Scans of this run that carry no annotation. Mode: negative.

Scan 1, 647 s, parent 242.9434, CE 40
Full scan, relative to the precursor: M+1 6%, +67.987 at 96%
mz_values: [174.9556, 146.9604, 213.7991, 118.9652, 160.9778]
intensity_values: [100, 74, 15, 13, 3]

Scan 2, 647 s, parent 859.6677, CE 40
mz_values: [300.9762, 78.9585, 279.2366, 710.2300, 281.2513, 301.0179, 241.0143, 710.1041, 208.1450, 445.7241, 451.7607]
intensity_values: [100, 45, 42, 33, 28, 25, 23, 18, 17, 17, 15]

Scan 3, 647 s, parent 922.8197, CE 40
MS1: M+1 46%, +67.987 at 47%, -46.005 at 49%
mz_values: [300.9870, 711.6800, 407.6838, 84.9753, 183.9380]
intensity_values: [100, 25, 10, 9, 8]

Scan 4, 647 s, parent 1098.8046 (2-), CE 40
mz_values: [214.0159, 300.9882, 639.4630, 695.3279, 327.1518, 705.0710, 186.6894, 433.7175, 152.9659]
intensity_values: [100, 30, 9, 8, 8, 8, 8, 7, 7]

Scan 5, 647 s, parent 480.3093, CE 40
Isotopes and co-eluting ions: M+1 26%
mz_values: [255.2332, 213.9998, 214.0386, 300.9912, 221.7526, 214.0736, 303.1838, 78.9585, 213.9583, 51.9554]
intensity_values: [100, 38, 25, 21, 16, 8, 8, 7, 7, 6]

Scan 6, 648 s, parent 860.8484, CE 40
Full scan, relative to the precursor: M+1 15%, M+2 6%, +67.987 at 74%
mz_values: [214.9761, 300.9814, 215.0024, 78.9582, 616.8219, 781.8047, 592.1898, 340.2149, 670.6015, 680.9742, 572.3087, 113.0591]
intensity_values: [100, 34, 31, 15, 12, 11, 10, 10, 10, 9, 9, 9]

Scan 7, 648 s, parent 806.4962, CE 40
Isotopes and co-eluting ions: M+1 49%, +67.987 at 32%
mz_values: [300.9898, 279.2346, 323.1815, 78.9585, 274.3088, 279.2049, 446.2938, 181.0702]
intensity_values: [100, 85, 20, 19, 19, 17, 17, 16]

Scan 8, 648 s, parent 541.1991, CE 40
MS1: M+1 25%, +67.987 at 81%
mz_values: [112.9847, 337.2363, 300.9989, 269.2504, 473.2881, 180.9740, 481.3230, 405.2306, 111.8641, 71.9408, 306.8029, 143.0839, 109.9977, 53.0733]
intensity_values: [100, 61, 40, 36, 15, 13, 12, 12, 8, 8, 7, 7, 7, 7]

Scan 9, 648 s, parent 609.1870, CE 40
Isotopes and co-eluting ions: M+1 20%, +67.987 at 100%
mz_values: [214.0704, 301.0027, 112.9850, 214.0950, 471.7111, 267.7603, 80.0011, 83.9796, 55.0608, 68.0899]
intensity_values: [100, 23, 14, 9, 6, 6, 6, 6, 6, 5]

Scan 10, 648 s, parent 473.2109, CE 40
mz_values: [205.1594, 337.2370, 112.9846, 269.2484, 457.2498, 300.9706, 301.0137, 267.1196, 473.2096, 315.1479, 328.1896, 250.1446, 291.8015, 79.0647]
intensity_values: [100, 96, 79, 61, 42, 37, 31, 17, 16, 11, 10, 9, 9, 9]

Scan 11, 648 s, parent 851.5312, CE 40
mz_values: [300.9995, 78.9586, 298.2988, 271.2312, 152.9965, 605.8312, 401.2214, 400.1247, 103.0468, 132.1029]
intensity_values: [100, 49, 36, 33, 29, 29, 28, 28, 25, 23]

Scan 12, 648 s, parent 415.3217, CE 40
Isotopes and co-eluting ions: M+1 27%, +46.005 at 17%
mz_values: [415.3235, 279.2344, 300.9880, 123.0455, 355.3053, 369.7234, 152.9966, 326.1281, 303.1947, 190.9278, 216.9363, 375.0117, 253.9307]
intensity_values: [100, 36, 28, 24, 10, 9, 8, 8, 8, 8, 8, 8, 7]

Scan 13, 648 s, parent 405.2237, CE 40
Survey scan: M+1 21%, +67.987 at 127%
mz_values: [337.2374, 269.2477, 112.9847, 221.7417, 301.0073, 221.7644, 119.1463, 132.9790, 300.9578, 299.1734, 275.8775, 62.9576, 54.9912]
intensity_values: [100, 83, 57, 26, 25, 24, 14, 14, 13, 12, 12, 11, 10]

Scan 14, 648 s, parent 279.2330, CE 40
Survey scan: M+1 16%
mz_values: [279.2331, 238.9962, 259.0024, 218.9886, 177.9143, 261.2259, 199.7963, 104.9174]
intensity_values: [100, 2, 1, 1, 1, 1, 1, 1]

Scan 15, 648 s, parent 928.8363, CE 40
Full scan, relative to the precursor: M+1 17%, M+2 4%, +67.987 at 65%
mz_values: [216.0008, 300.9814, 215.9754, 745.2940, 697.5537, 500.5979, 420.1256, 269.2470, 111.9382, 65.0361]
intensity_values: [100, 35, 27, 14, 14, 13, 13, 12, 11, 11]

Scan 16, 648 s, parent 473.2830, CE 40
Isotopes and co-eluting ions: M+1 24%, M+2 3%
mz_values: [473.2825, 213.8171, 337.2355, 205.1595, 112.9845, 269.2489, 457.2581, 213.8425, 267.1188, 301.0111, 300.9714, 180.9735, 124.1127, 84.9224]
intensity_values: [100, 18, 16, 14, 12, 11, 5, 4, 3, 3, 2, 1, 1, 1]

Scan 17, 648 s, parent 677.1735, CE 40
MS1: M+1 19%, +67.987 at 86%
mz_values: [301.0063, 112.9851, 113.9334, 75.9933, 74.0170]
intensity_values: [100, 27, 16, 15, 14]

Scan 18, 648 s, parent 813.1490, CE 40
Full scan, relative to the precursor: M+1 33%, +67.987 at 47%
mz_values: [300.9867, 661.3978, 363.0800, 177.7928, 134.9857, 146.9545]
intensity_values: [100, 33, 32, 29, 27, 25]

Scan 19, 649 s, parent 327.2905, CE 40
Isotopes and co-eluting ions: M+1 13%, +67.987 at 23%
mz_values: [327.2906, 59.0127, 146.9397, 190.9298, 102.9483, 221.7418, 221.7637, 281.2883, 300.9797]
intensity_values: [100, 58, 25, 20, 17, 15, 14, 12, 10]

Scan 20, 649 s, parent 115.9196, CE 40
mz_values: [115.9197, 62.5034, 99.9252, 83.3456, 70.8260, 60.3041]
intensity_values: [100, 24, 18, 9, 9, 8]

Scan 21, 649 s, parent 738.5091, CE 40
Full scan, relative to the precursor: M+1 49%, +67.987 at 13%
mz_values: [279.2330, 738.5101, 152.9949, 78.9578, 301.0091, 300.9652, 279.2011, 710.3018]
intensity_values: [100, 14, 12, 11, 6, 4, 3, 3]

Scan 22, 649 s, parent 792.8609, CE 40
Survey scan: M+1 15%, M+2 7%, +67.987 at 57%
mz_values: [216.8416, 301.0073, 112.9851, 300.9742, 209.9029, 138.8201]
intensity_values: [100, 23, 20, 18, 15, 12]

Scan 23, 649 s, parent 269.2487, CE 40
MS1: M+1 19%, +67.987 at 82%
mz_values: [269.2487, 214.2687, 228.9921, 248.9985, 132.9798, 116.9955, 240.9925, 251.2412]
intensity_values: [100, 3, 2, 2, 1, 1, 1, 1]

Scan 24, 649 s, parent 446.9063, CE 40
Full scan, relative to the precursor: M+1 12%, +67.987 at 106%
mz_values: [174.9555, 146.9604, 242.9436, 301.0030, 310.9342, 300.9612, 118.9657]
intensity_values: [100, 49, 46, 10, 5, 4, 3]

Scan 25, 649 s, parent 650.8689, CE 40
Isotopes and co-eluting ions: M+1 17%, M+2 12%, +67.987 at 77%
mz_values: [301.0041, 62.5032, 242.6979, 208.9263, 62.5063, 86.5470, 61.2815]
intensity_values: [100, 40, 22, 20, 20, 18, 18]

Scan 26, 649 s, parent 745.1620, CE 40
mz_values: [215.9642, 279.2322, 255.2368, 215.9382, 300.9763, 152.9962, 301.0111, 198.0695, 468.7199, 169.8269]
intensity_values: [100, 64, 62, 45, 32, 27, 18, 16, 15, 14]

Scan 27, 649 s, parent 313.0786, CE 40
mz_values: [91.0209, 267.2693, 74.9901, 300.9790, 93.0007, 272.9988, 293.0060]
intensity_values: [100, 96, 21, 18, 12, 10, 10]

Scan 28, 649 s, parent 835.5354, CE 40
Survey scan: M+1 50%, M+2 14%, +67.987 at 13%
mz_values: [255.2334, 281.2488, 78.9579, 241.0110, 152.9948, 96.9683, 301.0075, 300.9663, 223.0027, 625.6536]
intensity_values: [100, 97, 95, 42, 39, 28, 22, 14, 10, 8]

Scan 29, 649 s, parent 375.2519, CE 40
mz_values: [102.9557, 307.2646, 375.2521, 112.9846, 238.9316, 170.9437, 300.9769]
intensity_values: [100, 91, 62, 20, 18, 11, 10]

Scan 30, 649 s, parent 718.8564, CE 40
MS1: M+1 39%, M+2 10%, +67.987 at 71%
mz_values: [215.7762, 300.9785, 497.2154, 236.0765, 242.8570, 506.3164, 170.1577, 179.8134, 56.9446]
intensity_values: [100, 26, 10, 10, 10, 10, 9, 9, 8]

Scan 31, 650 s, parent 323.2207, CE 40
mz_values: [255.2331, 216.2522, 323.2216, 300.9804, 303.0082, 199.0011, 262.9965, 186.9397, 192.9873, 89.9674, 235.0046, 53.0156, 144.8478, 73.8755]
intensity_values: [100, 56, 55, 15, 9, 8, 8, 7, 7, 6, 6, 6, 6, 6]

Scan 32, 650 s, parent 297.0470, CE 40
mz_values: [213.8307, 297.0476, 149.0088, 213.8047, 264.9878, 160.9773, 92.9277, 132.9814, 228.9915, 256.9852, 276.9923, 186.9091, 183.0142, 94.0500]
intensity_values: [100, 89, 52, 37, 23, 22, 21, 21, 20, 15, 10, 9, 8, 8]

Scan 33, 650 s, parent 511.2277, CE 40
mz_values: [102.9556, 112.9844, 238.9314, 306.9193, 375.2520, 170.9452, 307.2686, 300.9786, 248.9630, 239.0374, 472.5126, 159.1917]
intensity_values: [100, 52, 48, 19, 16, 11, 8, 7, 6, 4, 3, 3]

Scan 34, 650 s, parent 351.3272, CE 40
mz_values: [351.3275, 300.9926, 283.2685, 290.9879, 226.9977, 116.9954]
intensity_values: [100, 17, 13, 9, 5, 4]

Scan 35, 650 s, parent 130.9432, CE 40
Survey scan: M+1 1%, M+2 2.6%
mz_values: [62.4968, 115.9202, 52.6299, 100.5035, 62.5826, 60.0300]
intensity_values: [100, 68, 49, 48, 46, 37]

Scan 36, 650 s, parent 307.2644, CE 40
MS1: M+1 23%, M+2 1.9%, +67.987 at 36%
mz_values: [307.2644, 102.9557, 112.9846, 170.9438, 300.9751, 238.9325]
intensity_values: [100, 51, 7, 5, 4, 3]

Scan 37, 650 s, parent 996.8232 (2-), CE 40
mz_values: [300.9698, 301.0141, 710.8455, 1138.7229, 1490.0669, 317.9825, 146.0200, 343.3229, 216.2240, 431.7159, 159.2465, 775.5775, 144.3423]
intensity_values: [100, 98, 57, 38, 34, 33, 32, 32, 30, 29, 29, 29, 28]

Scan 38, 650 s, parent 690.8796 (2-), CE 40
mz_values: [213.4550, 213.4291, 300.9746, 448.2255, 308.8917, 144.9341, 213.8400]
intensity_values: [100, 55, 29, 10, 9, 8, 7]

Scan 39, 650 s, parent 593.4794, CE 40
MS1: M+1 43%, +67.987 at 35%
mz_values: [593.4827, 297.2436, 313.2383, 301.0063, 279.2365, 152.9960, 78.9582, 158.0601, 260.1846, 556.8825, 245.2377, 255.2662, 153.9785, 223.0318]
intensity_values: [100, 63, 47, 29, 7, 7, 7, 6, 6, 6, 6, 5, 5, 5]

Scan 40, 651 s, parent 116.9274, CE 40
mz_values: [116.9275, 62.4988, 79.8651, 114.9920, 56.5922, 80.5278]
intensity_values: [100, 38, 14, 13, 13, 13]

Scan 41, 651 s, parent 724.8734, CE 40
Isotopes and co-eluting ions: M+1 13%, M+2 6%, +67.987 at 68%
mz_values: [112.9843, 300.9868, 316.9523, 524.6115, 248.9633, 410.7572, 95.9059, 113.9813]
intensity_values: [100, 85, 40, 28, 26, 25, 24, 23]

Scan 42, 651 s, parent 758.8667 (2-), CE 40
mz_values: [300.9817, 710.6543, 710.7950, 598.2133, 432.3161, 568.3268, 218.6202, 197.3534, 167.0189, 182.8388]
intensity_values: [100, 25, 23, 15, 14, 14, 13, 12, 12, 11]

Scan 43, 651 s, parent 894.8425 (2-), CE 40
mz_values: [300.9931, 711.8857, 1128.3319]
intensity_values: [100, 26, 11]

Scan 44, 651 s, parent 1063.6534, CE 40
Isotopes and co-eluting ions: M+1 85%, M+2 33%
mz_values: [1063.6477, 300.9801, 221.1204, 809.5947, 182.1598, 83.0137, 321.0892, 91.9359]
intensity_values: [100, 60, 25, 17, 14, 13, 13, 13]

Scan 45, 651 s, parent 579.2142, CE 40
mz_values: [102.9557, 112.9846, 238.9315, 306.9194, 375.2531, 170.9458, 180.9743, 307.2691, 248.9633, 301.0085, 374.9114, 67.9164, 84.9881]
intensity_values: [100, 61, 61, 40, 17, 14, 11, 10, 10, 9, 6, 4, 3]

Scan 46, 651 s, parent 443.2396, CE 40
mz_values: [102.9557, 238.9317, 112.9847, 170.9433, 375.2518, 307.2651, 300.9687, 306.9241, 301.0107, 180.9745, 375.3068, 410.8741]
intensity_values: [100, 43, 38, 18, 17, 14, 9, 9, 8, 7, 3, 3]

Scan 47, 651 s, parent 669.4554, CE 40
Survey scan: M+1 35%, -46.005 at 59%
mz_values: [300.9904, 255.2348, 221.7480, 221.7693, 125.0979, 152.9956, 78.9582, 483.0640, 391.2283, 162.0489, 145.9683, 112.1461]
intensity_values: [100, 73, 63, 49, 47, 44, 36, 36, 34, 33, 32, 32]

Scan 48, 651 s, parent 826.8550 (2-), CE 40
mz_values: [279.2336, 766.5342, 216.9314, 216.9582, 300.9717, 301.0049, 214.9725, 280.2378, 249.9593, 780.0454, 114.9167, 213.5619, 157.9526, 277.2157]
intensity_values: [100, 72, 42, 37, 12, 11, 11, 11, 10, 10, 10, 9, 9, 9]

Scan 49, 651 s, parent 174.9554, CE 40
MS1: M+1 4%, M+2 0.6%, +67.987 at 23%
mz_values: [146.9603, 118.9652, 174.9555, 160.9761]
intensity_values: [100, 31, 17, 6]

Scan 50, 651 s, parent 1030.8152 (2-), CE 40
mz_values: [213.4585, 300.9972, 213.4327, 2025.9187, 1041.0675, 182.2939]
intensity_values: [100, 29, 20, 7, 6, 6]

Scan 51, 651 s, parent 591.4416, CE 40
mz_values: [591.4446, 112.9845, 133.0287, 300.9736, 248.9608, 250.9678, 114.9899, 576.4293, 301.0160, 318.9557, 180.9740, 316.9503, 152.9958, 105.0346]
intensity_values: [100, 79, 25, 24, 23, 20, 19, 17, 12, 11, 10, 9, 7, 6]

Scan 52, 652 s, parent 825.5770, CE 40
mz_values: [300.9849, 221.7538, 279.2354, 301.0425, 221.7792, 531.2020, 710.6481, 276.9894, 58.0757, 81.0424]
intensity_values: [100, 58, 34, 30, 27, 25, 24, 23, 23, 23]

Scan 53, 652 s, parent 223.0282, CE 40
mz_values: [223.0280, 74.9896, 149.0086, 206.9965, 93.0002, 112.9853, 202.9951, 182.9886, 154.9950, 116.9951, 86.9858]
intensity_values: [100, 9, 7, 4, 3, 1, 1, 1, 1, 1, 1]

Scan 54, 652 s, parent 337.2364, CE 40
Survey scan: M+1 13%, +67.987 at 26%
mz_values: [269.2489, 337.2385, 300.9958, 132.9796, 96.9594]
intensity_values: [100, 69, 13, 5, 4]

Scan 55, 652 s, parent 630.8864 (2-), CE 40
mz_values: [300.9729, 301.0157, 710.4709, 112.9842, 290.9490, 464.4300, 710.3450, 1103.2742, 240.5523, 270.0670, 1068.9263, 1190.8713, 130.6198, 162.7497]
intensity_values: [100, 47, 34, 26, 23, 21, 19, 18, 17, 17, 17, 16, 16, 16]

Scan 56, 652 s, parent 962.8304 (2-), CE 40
mz_values: [216.2792, 216.3063, 300.9770, 692.3507, 794.9804, 433.7675, 703.3443]
intensity_values: [100, 86, 35, 23, 21, 21, 20]

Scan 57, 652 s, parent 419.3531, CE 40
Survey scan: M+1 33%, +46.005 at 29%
mz_values: [419.3555, 218.0116, 351.3305, 300.9864, 283.2587, 123.0449]
intensity_values: [100, 21, 5, 5, 4, 3]

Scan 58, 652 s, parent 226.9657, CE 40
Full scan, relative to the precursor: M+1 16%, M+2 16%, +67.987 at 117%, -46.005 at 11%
mz_values: [158.9778, 130.9827, 114.9887, 142.9933, 102.9888, 178.9937, 86.9932, 181.0733, 187.0007, 140.9959, 206.9896, 92.9953, 163.0003, 128.9025]
intensity_values: [100, 87, 16, 12, 12, 11, 7, 6, 6, 5, 5, 5, 4, 3]

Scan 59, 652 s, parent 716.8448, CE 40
mz_values: [255.2328, 256.2373, 78.9578, 152.9970, 300.9754, 221.7597, 301.0193, 257.2437, 223.2695, 126.1152, 442.6781, 336.2281, 300.9489]
intensity_values: [100, 90, 63, 43, 26, 21, 17, 16, 15, 15, 15, 13, 12]

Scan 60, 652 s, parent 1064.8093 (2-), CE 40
mz_values: [213.9232, 300.9991, 221.1175, 205.1589, 333.1688, 222.1190, 206.1606, 318.0985, 488.5664, 295.1583, 187.0606]
intensity_values: [100, 24, 18, 13, 9, 7, 6, 6, 6, 6, 5]

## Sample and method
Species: Triticum aestivum
MS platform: Thermo Q Exactive HF-X Orbitrap
This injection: material: grain; strain: Zhoumai 22; method: negative polarity, C18; extract: 80% methanol; sample source: wheat grains; chromatography: Reversed phase; Thermo Hypersil GOLD C18 (100 x 2.1mm, 1.9um)
Data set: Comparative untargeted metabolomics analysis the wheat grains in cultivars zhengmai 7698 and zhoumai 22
